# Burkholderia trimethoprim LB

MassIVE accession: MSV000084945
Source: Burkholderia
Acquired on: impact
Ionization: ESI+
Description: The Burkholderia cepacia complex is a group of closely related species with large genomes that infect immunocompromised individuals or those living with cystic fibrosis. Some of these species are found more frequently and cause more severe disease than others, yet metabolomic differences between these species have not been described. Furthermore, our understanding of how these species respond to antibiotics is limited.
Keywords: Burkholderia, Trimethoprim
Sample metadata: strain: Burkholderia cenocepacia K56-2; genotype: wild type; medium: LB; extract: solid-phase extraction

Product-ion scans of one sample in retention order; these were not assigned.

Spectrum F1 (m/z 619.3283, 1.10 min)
70.065 4
104.053 4
120.081 4
129.102 2
147.113 3
201.106 3
217.133 2
226.155 2
229.101 2
229.155 4
244.166 13
291.146 100
292.148 19
293.152 2
328.223 8
329.227 2
376.169 2
619.328 19

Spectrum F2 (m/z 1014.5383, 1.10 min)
266.125 22
314.172 33
315.175 5
345.168 6
346.153 5
363.178 15
473.227 8
474.211 25
475.214 6
476.263 19
491.238 14
524.310 7
684.349 12
701.375 5
789.427 7
996.529 5
997.519 8
1014.539 100

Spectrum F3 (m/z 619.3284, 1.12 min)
70.065 3
104.053 4
120.081 4
129.102 2
147.113 3
201.106 3
217.134 2
226.155 2
229.101 2
229.155 5
244.166 12
291.146 100
292.149 18
293.151 2
328.224 8
329.227 1
376.170 3
619.328 18

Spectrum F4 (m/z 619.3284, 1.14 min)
70.065 4
104.053 4
120.081 4
129.102 2
147.113 3
201.106 3
217.133 2
226.155 2
229.100 2
229.155 4
244.166 12
245.169 2
291.145 100
292.149 19
293.151 2
328.223 8
376.169 2
619.328 19

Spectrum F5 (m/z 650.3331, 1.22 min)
70.065 1
104.052 1
217.122 2
229.155 8
263.140 2
291.145 100
292.148 16
293.151 1
360.194 16
361.197 3

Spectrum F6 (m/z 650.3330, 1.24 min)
70.065 2
104.053 1
217.121 2
229.154 8
230.159 1
263.138 1
291.145 100
292.148 15
293.151 2
314.171 1
360.194 16
361.198 3

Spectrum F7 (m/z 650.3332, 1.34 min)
70.065 3
217.118 2
229.154 9
230.157 1
244.129 1
263.139 1
276.125 1
291.145 100
292.148 15
293.151 2
314.171 2
360.194 16
361.197 3
362.194 1

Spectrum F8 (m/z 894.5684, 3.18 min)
70.065 2
72.081 2
147.077 3
183.149 3
197.128 2
211.144 12
212.146 1
229.155 3
244.129 100
245.132 12
310.213 6
342.241 2
343.198 5
439.293 2
440.250 2
553.334 85
554.338 22
555.339 4

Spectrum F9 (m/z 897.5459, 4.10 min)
70.065 4
86.096 5
169.133 10
183.149 10
197.128 17
211.144 32
212.147 4
229.155 17
263.139 7
324.228 18
326.207 16
360.192 22
361.195 4
439.291 100
440.295 24
441.297 4
459.260 35
460.264 8

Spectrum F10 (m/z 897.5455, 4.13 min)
70.065 4
86.096 4
169.134 8
183.149 9
197.128 14
211.144 31
212.148 3
229.155 15
263.140 7
324.229 17
325.231 3
326.207 14
360.192 20
361.195 4
439.291 100
440.294 22
459.260 33
460.264 8

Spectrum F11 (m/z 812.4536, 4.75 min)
169.098 12
211.143 8
227.102 15
229.155 26
244.129 8
245.129 10
301.150 13
316.166 8
344.182 67
345.184 11
440.251 8
491.246 12
512.290 10
530.299 14
659.340 100
660.343 32
661.346 7
751.435 8

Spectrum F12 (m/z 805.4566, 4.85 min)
70.065 4
120.080 3
127.087 3
155.082 14
215.139 3
229.155 100
230.159 14
244.129 3
302.150 10
308.198 5
376.224 7
399.204 3
409.244 3
527.283 7
530.298 91
531.301 26
532.304 5
638.351 3

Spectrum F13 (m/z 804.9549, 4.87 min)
70.065 3
120.081 3
127.087 4
155.081 13
215.139 2
229.155 100
230.157 12
274.156 3
302.150 10
308.198 5
376.224 6
399.203 3
409.245 3
527.283 5
530.298 84
531.300 24
532.305 4
638.350 4

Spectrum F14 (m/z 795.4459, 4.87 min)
70.065 2
120.080 2
127.086 3
155.082 13
229.155 100
230.158 13
245.128 2
274.155 2
302.150 9
303.153 2
376.223 7
377.226 2
383.231 2
399.203 3
530.297 70
531.300 22
532.303 4
627.349 2

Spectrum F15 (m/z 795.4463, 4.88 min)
70.065 3
120.081 3
127.087 4
155.082 13
217.134 1
229.155 100
230.158 13
245.129 2
274.156 2
284.140 2
302.151 9
303.154 2
376.224 7
377.227 2
399.204 3
530.297 64
531.301 20
532.304 4

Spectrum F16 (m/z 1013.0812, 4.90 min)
155.082 5
229.155 73
230.158 9
274.156 1
302.150 9
303.154 2
376.224 8
377.226 2
399.203 3
530.298 100
531.301 30
532.305 6
751.434 4
752.439 1
965.567 61
966.570 33
967.573 10
968.576 2

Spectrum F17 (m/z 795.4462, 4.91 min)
70.065 2
120.081 2
127.087 3
155.081 12
229.155 100
230.158 13
231.160 1
245.129 2
274.155 3
284.139 2
302.150 9
303.153 2
376.223 7
377.226 2
399.203 3
530.297 70
531.300 22
532.303 4

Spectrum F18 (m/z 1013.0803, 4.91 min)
155.081 4
229.155 71
230.158 9
302.150 9
303.153 2
376.224 8
377.225 2
399.204 3
530.298 100
531.300 31
532.304 6
650.387 1
751.436 3
752.439 1
965.567 63
966.570 34
967.572 11
968.578 3

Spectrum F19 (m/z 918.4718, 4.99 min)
70.065 2
120.080 2
127.087 2
155.082 9
229.155 100
230.159 13
274.156 2
302.150 10
303.152 2
376.224 8
377.227 2
399.202 3
411.188 2
530.297 78
531.300 23
532.304 5
751.366 2
918.464 3

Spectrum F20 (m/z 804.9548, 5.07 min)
70.065 3
120.081 3
127.086 4
155.081 13
228.134 2
229.155 94
230.158 12
274.155 3
284.140 2
302.150 9
308.197 4
376.223 8
399.203 3
409.245 3
530.297 100
531.301 30
532.303 5
638.350 4

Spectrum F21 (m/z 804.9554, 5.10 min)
70.065 3
120.080 3
127.087 3
155.081 14
228.134 2
229.155 97
230.158 12
274.155 3
284.140 2
302.150 8
308.198 4
376.224 8
399.203 4
409.245 2
530.297 100
531.300 32
532.303 6
638.351 4

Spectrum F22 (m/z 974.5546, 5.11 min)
127.087 2
155.082 6
229.154 71
230.158 8
245.128 1
274.155 2
302.150 7
303.153 1
376.223 6
377.225 2
399.203 3
530.297 100
531.300 31
532.304 5
566.330 2
852.481 3
853.487 2
891.528 2

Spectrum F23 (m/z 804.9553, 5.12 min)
70.065 3
120.081 2
127.087 4
155.081 13
215.139 2
229.155 96
230.158 11
274.156 3
284.139 2
302.150 9
308.197 4
376.224 7
399.204 3
409.245 3
530.297 100
531.300 29
532.303 5
638.351 4

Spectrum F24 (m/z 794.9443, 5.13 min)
70.065 3
120.081 3
127.087 3
155.082 11
229.155 100
230.158 13
245.128 2
274.156 3
284.141 2
302.150 9
303.153 2
376.223 6
383.228 2
399.202 3
530.297 64
531.300 19
532.303 4
792.415 4

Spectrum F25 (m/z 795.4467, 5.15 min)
70.064 3
120.080 3
127.086 4
155.081 12
229.155 100
230.158 11
245.128 2
274.155 3
284.138 2
302.151 10
303.153 2
376.223 6
399.203 3
530.297 67
531.300 17
532.303 4
792.422 4
793.420 2

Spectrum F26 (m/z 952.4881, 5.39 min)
212.103 19
229.155 36
230.158 4
350.135 9
365.218 7
435.224 6
440.251 92
441.254 21
442.256 4
463.219 7
594.324 14
595.329 5
674.313 6
772.406 5
902.462 100
903.465 47
904.466 15
905.468 4

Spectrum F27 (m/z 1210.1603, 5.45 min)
594.324 5
595.325 1
772.407 1
852.482 2
853.484 2
1001.508 100
1002.511 58
1003.513 19
1004.518 4
1207.695 3

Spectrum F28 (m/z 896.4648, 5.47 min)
229.155 13
233.128 4
261.123 7
286.175 6
326.208 4
337.223 5
365.219 9
383.229 43
384.231 10
530.298 5
594.325 13
595.326 5
790.413 100
791.415 47
792.419 12
893.466 10
893.532 9
894.470 4

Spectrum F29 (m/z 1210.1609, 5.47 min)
365.219 1
594.326 5
595.329 1
772.402 1
852.481 2
853.490 1
1001.509 100
1002.512 57
1003.514 20
1004.519 4
1207.693 2

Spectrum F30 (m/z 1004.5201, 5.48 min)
183.149 6
230.113 24
233.128 7
252.134 6
261.123 9
337.223 33
338.226 8
365.218 42
366.221 12
577.298 6
594.325 50
595.327 23
744.409 8
772.403 10
773.406 7
1001.511 100
1002.514 95
1004.519 9

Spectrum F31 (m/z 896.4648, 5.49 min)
229.155 12
233.128 5
261.123 7
286.177 5
337.223 5
365.219 9
383.229 43
384.232 10
530.299 6
594.325 14
595.328 4
772.404 4
790.413 100
791.416 48
792.418 12
893.465 7
893.535 9
894.537 5

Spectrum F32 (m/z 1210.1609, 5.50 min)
594.325 5
595.327 2
772.403 2
852.484 3
853.485 1
1001.508 100
1002.512 57
1003.514 20
1004.519 5
1005.520 1
1207.695 2

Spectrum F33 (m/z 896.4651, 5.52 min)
229.154 12
230.114 5
261.123 6
286.176 5
337.224 5
365.218 8
383.229 42
384.233 9
408.192 4
530.297 6
594.324 13
595.328 4
790.412 100
791.416 48
792.418 14
893.470 4
893.531 6
894.536 4

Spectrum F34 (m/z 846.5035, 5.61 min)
114.055 3
116.071 3
131.082 10
149.092 4
215.139 3
229.156 2
257.186 2
261.124 2
275.197 100
276.200 14
277.202 2
286.176 3
365.219 2
440.251 11
441.253 2
566.329 2
709.406 2
709.908 1

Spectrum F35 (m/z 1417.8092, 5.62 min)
566.330 1
790.410 1
852.484 2
853.488 1
1001.509 1
1002.514 1
1417.804 100

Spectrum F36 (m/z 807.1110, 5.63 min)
70.065 14
215.139 100
216.142 11
229.154 13
230.113 49
316.188 11
337.224 11
365.219 13
501.258 28
501.760 14
527.282 24
566.330 33
567.334 11
594.323 10
709.406 63
709.907 41
710.408 21
805.392 18

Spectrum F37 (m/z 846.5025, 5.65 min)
86.060 1
114.055 3
116.070 3
131.081 10
149.092 5
215.139 3
257.186 2
275.196 100
276.200 15
277.202 2
440.251 1
566.330 2
709.406 1
709.907 1

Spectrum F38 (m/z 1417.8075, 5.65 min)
790.415 1
852.482 2
853.485 1
1001.509 1
1002.514 1
1417.805 100

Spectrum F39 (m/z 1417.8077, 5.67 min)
790.413 1
852.482 2
853.484 1
1203.672 1
1417.804 100

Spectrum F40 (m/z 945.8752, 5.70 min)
215.139 100
216.142 12
229.154 6
316.186 13
383.228 10
453.245 7
538.335 4
566.330 28
567.333 8
638.350 4
709.405 87
709.906 74
710.408 30
710.910 10
790.412 21
791.415 10
852.483 18
853.485 8

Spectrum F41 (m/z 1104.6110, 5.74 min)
229.155 5
383.229 17
384.233 3
408.191 2
530.299 4
552.376 37
553.378 11
554.384 2
695.372 4
696.371 2
772.403 3
790.413 100
791.417 49
792.420 12
793.422 3
852.482 3
1101.581 4
1102.556 77

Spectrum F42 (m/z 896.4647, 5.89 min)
211.145 5
229.155 23
230.113 4
233.129 5
261.123 7
286.176 5
324.229 4
337.223 3
365.218 8
383.229 34
384.231 7
530.299 7
552.375 18
553.380 5
594.327 5
790.413 100
791.415 45
792.419 12

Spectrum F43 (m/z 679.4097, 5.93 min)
70.065 7
72.081 3
116.070 5
183.149 1
197.129 2
211.144 2
213.123 100
214.126 10
215.130 1
229.154 1
308.197 1
312.192 2
409.244 1
573.349 1
621.877 1
638.352 1
679.407 6

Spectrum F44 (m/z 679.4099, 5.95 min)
70.065 7
72.081 2
116.071 4
183.149 2
197.128 1
211.144 2
213.123 100
214.126 11
215.128 1
229.155 1
308.197 2
312.192 3
573.349 1
621.879 1
679.407 6

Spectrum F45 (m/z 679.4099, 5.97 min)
70.065 6
72.081 2
116.071 5
169.134 1
183.149 2
197.129 1
211.144 2
213.123 100
214.126 11
215.129 2
308.197 2
312.192 3
573.350 1
573.851 1
638.351 1
679.407 6

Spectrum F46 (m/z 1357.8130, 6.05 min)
213.123 2
360.193 3
383.229 1
395.266 1
607.383 2
751.435 4
752.442 2
754.450 1
790.413 8
791.418 3
855.501 2
947.556 1
1046.624 3
1047.630 2
1145.692 25
1146.699 13
1147.701 5
1357.810 100

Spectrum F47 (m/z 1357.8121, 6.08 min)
213.124 2
360.192 3
383.232 1
395.264 1
607.381 2
751.436 4
752.440 2
790.413 6
791.416 2
855.497 1
947.559 1
1046.622 3
1047.627 2
1145.692 29
1146.697 17
1147.697 6
1148.704 1
1357.811 100

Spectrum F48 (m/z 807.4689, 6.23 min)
70.065 14
215.139 100
216.141 11
217.135 9
227.102 6
229.153 6
230.113 8
244.129 15
245.126 11
316.186 13
326.171 6
360.191 9
391.234 5
491.247 6
602.263 6
603.309 7
762.449 11
807.463 69

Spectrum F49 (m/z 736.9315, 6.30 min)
70.065 6
72.080 5
116.070 5
200.139 5
213.123 100
214.126 12
215.136 3
217.133 7
227.102 3
229.154 8
230.114 2
244.134 3
245.129 7
312.191 3
360.192 5
734.361 7
735.370 9
736.927 8

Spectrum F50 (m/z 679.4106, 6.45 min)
70.065 11
72.081 3
116.071 6
155.082 3
183.149 3
197.130 2
211.145 3
213.124 100
214.127 11
215.138 3
217.133 2
229.155 6
230.115 2
233.133 2
308.198 2
312.193 3
677.368 7
679.410 8

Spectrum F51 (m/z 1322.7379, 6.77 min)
397.245 5
455.266 3
468.319 1
496.314 14
497.317 3
583.326 7
584.329 3
593.366 2
827.431 31
828.433 13
829.435 3
926.495 2
927.503 1
950.571 2
951.574 1
1078.630 6
1079.635 4
1322.737 100

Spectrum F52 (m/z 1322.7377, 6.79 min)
298.178 2
397.246 5
398.249 1
455.266 3
468.320 2
496.314 15
497.316 3
583.326 6
584.328 2
593.366 3
827.431 29
828.433 13
829.437 3
926.502 2
950.573 2
1078.633 6
1079.632 3
1322.738 100

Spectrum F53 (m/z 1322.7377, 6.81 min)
376.187 2
397.245 6
455.266 3
468.320 2
496.315 13
497.316 4
583.325 6
584.327 2
593.368 3
827.431 29
828.435 13
829.437 3
926.499 2
927.505 1
950.575 2
1078.629 5
1079.636 4
1322.739 100

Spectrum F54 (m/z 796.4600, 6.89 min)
70.065 11
116.070 5
211.145 6
215.139 9
229.155 15
244.129 9
245.117 8
326.206 5
342.180 5
344.181 5
350.171 13
360.192 8
362.181 5
447.223 100
448.227 25
744.435 5
794.897 6
796.456 41

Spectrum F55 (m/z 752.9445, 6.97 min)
70.065 12
215.138 11
229.154 7
233.128 7
234.131 8
261.124 4
263.139 29
264.141 6
326.207 12
360.191 100
361.194 21
459.257 4
750.380 7
750.441 8
750.944 6
751.379 4
751.442 7
752.941 21

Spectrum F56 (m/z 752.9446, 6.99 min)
70.065 7
72.080 3
195.113 2
211.145 3
215.139 4
229.155 4
233.128 3
234.132 3
263.139 31
264.142 5
326.208 5
360.192 100
361.195 21
362.199 3
459.261 3
750.380 2
751.436 3
752.941 17

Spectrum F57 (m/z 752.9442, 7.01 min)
70.065 5
72.081 2
126.055 2
195.113 2
197.129 2
211.145 2
229.155 2
263.140 27
264.143 4
308.198 2
326.208 2
360.193 100
361.196 21
362.199 3
459.261 4
638.354 1
751.438 2
752.943 14

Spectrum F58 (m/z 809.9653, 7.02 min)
70.065 5
72.081 3
197.128 3
200.140 5
215.140 4
228.136 3
229.156 5
263.140 23
264.145 4
301.249 3
326.207 4
360.193 100
361.197 20
376.188 3
459.261 3
807.463 5
807.968 3
809.965 24

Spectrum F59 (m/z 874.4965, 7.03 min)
70.065 3
126.056 2
195.112 2
197.128 3
229.155 3
230.115 2
244.129 2
245.114 4
263.140 18
264.144 3
326.208 2
356.194 5
360.193 100
361.195 22
362.199 3
435.180 2
459.260 4
874.494 39

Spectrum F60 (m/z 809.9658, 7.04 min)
70.065 4
72.081 3
195.113 3
200.140 4
215.139 2
228.134 3
229.155 3
263.139 23
264.143 4
308.198 2
326.209 2
360.192 100
361.196 21
362.197 3
459.261 4
638.353 2
807.456 2
809.964 21

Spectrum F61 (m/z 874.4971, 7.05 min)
70.065 2
195.113 2
197.128 3
229.156 4
230.114 2
243.109 2
245.115 2
263.140 15
264.143 3
326.209 2
356.194 4
360.192 100
361.196 24
362.199 3
435.180 3
459.263 5
548.263 2
874.496 34

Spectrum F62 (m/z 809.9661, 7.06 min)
70.065 3
72.081 2
126.055 1
195.113 2
197.128 2
200.140 4
228.134 2
229.155 1
263.140 22
264.143 3
308.198 2
360.192 100
361.195 21
362.198 3
409.245 1
459.262 4
638.354 2
809.964 18

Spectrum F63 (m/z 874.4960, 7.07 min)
70.065 3
195.114 2
197.129 3
229.155 5
230.114 2
245.113 3
263.140 17
296.196 2
326.210 3
344.184 3
356.194 5
360.192 100
361.195 21
362.199 4
435.179 2
459.262 4
548.264 4
874.494 35

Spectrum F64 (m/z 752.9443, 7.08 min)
70.065 4
72.081 2
126.055 2
195.114 2
197.130 1
211.145 2
263.140 24
264.143 4
308.198 2
360.193 100
361.196 22
362.199 3
409.246 1
459.262 5
460.266 1
638.354 2
751.438 2
752.945 15

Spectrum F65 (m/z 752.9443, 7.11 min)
70.065 4
72.081 2
126.055 2
195.114 2
197.129 1
211.145 2
263.140 24
264.143 4
308.198 2
360.193 100
361.196 22
362.199 3
409.246 1
459.261 5
460.265 1
638.353 2
751.438 2
752.944 15

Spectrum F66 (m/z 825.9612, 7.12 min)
70.065 10
199.108 13
227.104 37
229.155 16
230.116 20
255.112 11
296.198 16
331.163 15
344.183 87
345.186 18
360.195 15
395.270 11
551.248 9
583.325 19
626.353 9
725.422 52
726.426 19
825.961 100

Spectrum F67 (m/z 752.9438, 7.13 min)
70.065 4
72.081 2
126.055 2
195.113 2
197.128 1
211.144 2
263.139 24
264.142 4
308.197 2
360.192 100
361.195 21
362.198 3
409.245 1
459.260 5
460.264 1
638.352 2
751.435 2
752.942 15

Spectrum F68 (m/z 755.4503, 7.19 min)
70.065 5
72.081 2
126.055 2
195.113 2
211.144 2
263.139 24
264.143 4
308.197 2
360.192 100
361.195 24
362.198 4
459.261 5
460.264 2
638.352 2
751.436 2
752.943 12
753.444 12
753.946 8

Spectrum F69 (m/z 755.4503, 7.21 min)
70.065 4
72.081 2
126.055 2
195.113 2
211.145 2
263.139 23
264.143 4
308.198 2
360.192 100
361.195 24
362.198 4
459.261 5
460.264 2
638.352 2
751.436 2
752.943 13
753.445 12
753.946 8

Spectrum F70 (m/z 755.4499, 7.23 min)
70.065 4
72.081 2
126.055 2
195.113 2
211.144 2
263.139 24
264.142 4
308.197 2
360.192 100
361.195 24
362.198 4
459.261 5
460.265 2
638.352 2
751.437 2
752.944 12
753.445 12
753.946 8

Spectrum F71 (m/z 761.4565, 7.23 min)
70.065 16
183.150 9
211.144 14
229.155 23
263.140 24
264.143 5
321.157 6
326.208 5
360.192 100
361.196 22
459.263 5
514.948 4
707.392 12
707.892 6
752.942 23
753.446 25
753.945 11
759.441 13

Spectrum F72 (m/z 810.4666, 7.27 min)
70.065 3
72.081 2
126.055 1
195.113 2
197.128 1
200.140 3
228.134 2
263.139 19
264.142 3
308.198 2
360.192 100
361.195 22
362.198 3
409.245 1
459.261 4
638.353 2
810.464 16

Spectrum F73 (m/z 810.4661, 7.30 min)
70.065 2
72.080 1
126.055 1
195.113 1
197.128 1
200.139 3
228.134 2
263.139 20
264.142 3
308.197 2
360.192 100
361.195 22
362.197 2
409.245 1
459.260 4
460.262 1
638.351 2
810.462 16

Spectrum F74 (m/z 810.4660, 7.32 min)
70.065 3
72.081 2
195.113 1
197.129 2
200.139 2
228.134 2
263.139 20
264.142 4
308.198 2
360.192 100
361.196 22
362.198 3
409.244 1
459.260 4
460.264 1
638.352 2
810.464 16
